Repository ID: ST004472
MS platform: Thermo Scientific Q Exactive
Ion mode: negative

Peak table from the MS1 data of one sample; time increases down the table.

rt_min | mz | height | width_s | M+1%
2.54 | 230.122 | 6.0e5 | 5 | 13
2.54 | 297.620 | 1.4e5 | 6 | -
2.54 | 340.161 | 1.2e5 | 6 | -
2.55 | 329.169 | 7.3e5 | 6 | 32
2.55 | 319.227 | 4.6e5 | 12 | -
2.55 | 415.142 | 1.1e5 | 6 | -
2.56 | 263.130 | 3.8e5 | 9 | 29
2.56 | 297.614 | 2.8e5 | 7 | 38
2.56 | 363.165 | 2.6e5 | 6 | 43
2.56 | 329.086 | 2.5e5 | 7 | 38
2.56 | 799.008 | 1.2e5 | 8 | -
2.56 | 415.321 | 3.4e5 | 5 | 30
2.56 | 594.240 | 2.9e5 | 5 | 31
2.57 | 350.175 | 1.1e5 | 7 | 43
2.57 | 255.196 | 3.0e5 | 6 | 19
2.57 | 257.175 | 1.6e5 | 6 | -
2.58 | 264.138 | 2.2e5 | 6 | -
2.58 | 188.035 | 7.4e5 | 16 | -
2.58 | 246.991 | 5.8e5 | 6 | 9
2.58 | 295.227 | 5.7e5 | 7 | 20
2.58 | 169.123 | 2.2e5 | 8 | -
2.58 | 274.098 | 2.1e5 | 5 | -
2.58 | 134.061 | 1.5e5 | 6 | -
2.59 | 233.154 | 8.9e5 | 7 | 16
2.59 | 267.102 | 1.7e5 | 6 | -
2.59 | 178.051 | 1.7e5 | 7 | -
2.59 | 473.326 | 1.4e5 | 6 | 30
2.59 | 529.214 | 2.4e5 | 5 | 26
2.60 | 331.191 | 1.3e5 | 9 | -
2.60 | 374.139 | 1.3e5 | 15 | -
2.61 | 216.106 | 8.4e5 | 5 | 14
2.61 | 155.107 | 6.8e5 | 5 | 13
2.61 | 695.238 | 6.4e5 | 5 | 43
2.61 | 270.617 | 4.6e5 | 6 | 36
2.62 | 263.165 | 1.3e5 | 10 | -
2.62 | 309.243 | 1.2e5 | 6 | -
2.62 | 282.096 | 1.2e5 | 9 | -
2.62 | 142.917 | 5.3e5 | 13 | -
2.62 | 347.115 | 3.3e5 | 5 | 39
2.62 | 281.118 | 2.4e5 | 5 | -
2.62 | 298.148 | 2.1e5 | 8 | -
2.62 | 361.238 | 2.0e5 | 8 | -
2.62 | 402.020 | 1.8e5 | 8 | -
2.63 | 253.144 | 5.1e5 | 6 | 18
2.63 | 343.149 | 4.4e5 | 8 | 38
2.63 | 209.154 | 2.2e5 | 5 | -
2.63 | 241.181 | 2.0e5 | 6 | -
2.63 | 390.239 | 1.9e5 | 5 | -
2.63 | 375.217 | 1.5e5 | 19 | -
2.63 | 288.127 | 1.4e5 | 5 | -
2.63 | 337.238 | 1.1e5 | 11 | -
2.63 | 110.938 | 4.1e5 | 6 | -
2.63 | 225.062 | 1.8e5 | 5 | -
2.63 | 364.172 | 1.6e5 | 5 | 52
2.63 | 251.165 | 1.1e5 | 8 | -
2.64 | 149.009 | 7.7e5 | 5 | -
2.64 | 140.919 | 5.2e5 | 14 | -
2.64 | 166.040 | 4.8e5 | 5 | -
2.64 | 115.920 | 3.4e5 | 24 | -
2.64 | 153.092 | 2.6e5 | 5 | -
2.64 | 389.091 | 1.6e5 | 5 | -
2.64 | 250.144 | 1.6e5 | 11 | -
2.64 | 333.149 | 1.4e5 | 6 | -
2.64 | 222.091 | 1.4e5 | 6 | -
2.64 | 259.075 | 1.3e5 | 4 | -
2.64 | 351.164 | 1.3e5 | 11 | -
2.64 | 265.180 | 3.6e5 | 5 | -
2.64 | 283.079 | 3.3e5 | 7 | -
2.64 | 335.222 | 2.6e5 | 8 | -
2.64 | 164.035 | 2.6e5 | 7 | -
2.64 | 443.247 | 2.5e5 | 5 | 33
2.64 | 88.004 | 1.4e5 | 8 | -
2.65 | 365.117 | 8.0e5 | 5 | 20
2.65 | 333.091 | 2.5e5 | 5 | -
2.65 | 343.992 | 2.3e5 | 13 | -
2.65 | 192.048 | 1.5e5 | 5 | -
2.65 | 296.132 | 1.4e5 | 11 | -
2.65 | 501.321 | 1.3e5 | 6 | -
2.65 | 367.171 | 1.1e5 | 4 | -
2.65 | 159.029 | 3.2e5 | 10 | -
2.65 | 404.194 | 1.4e5 | 13 | -
2.66 | 283.191 | 1.7e5 | 16 | -
2.66 | 327.174 | 1.4e5 | 5 | -
2.66 | 356.157 | 1.3e5 | 12 | -
2.66 | 247.170 | 1.1e5 | 6 | -
2.66 | 488.118 | 1.4e5 | 6 | -
2.66 | 473.043 | 1.3e5 | 6 | -
2.67 | 314.077 | 8.8e5 | 6 | -
2.67 | 311.222 | 4.4e5 | 8 | 21
2.67 | 227.165 | 2.1e5 | 7 | -
2.67 | 260.082 | 2.1e5 | 7 | -
2.67 | 229.144 | 1.6e5 | 5 | -
2.67 | 226.144 | 1.5e5 | 6 | -
2.68 | 91.022 | 7.0e5 | 6 | 10
2.68 | 554.315 | 6.5e5 | 6 | -
2.68 | 223.076 | 5.8e5 | 7 | 18
2.68 | 361.180 | 4.6e5 | 5 | 29
2.68 | 163.076 | 3.8e5 | 6 | -
2.68 | 367.212 | 1.8e5 | 6 | -
2.68 | 341.154 | 1.3e5 | 7 | -
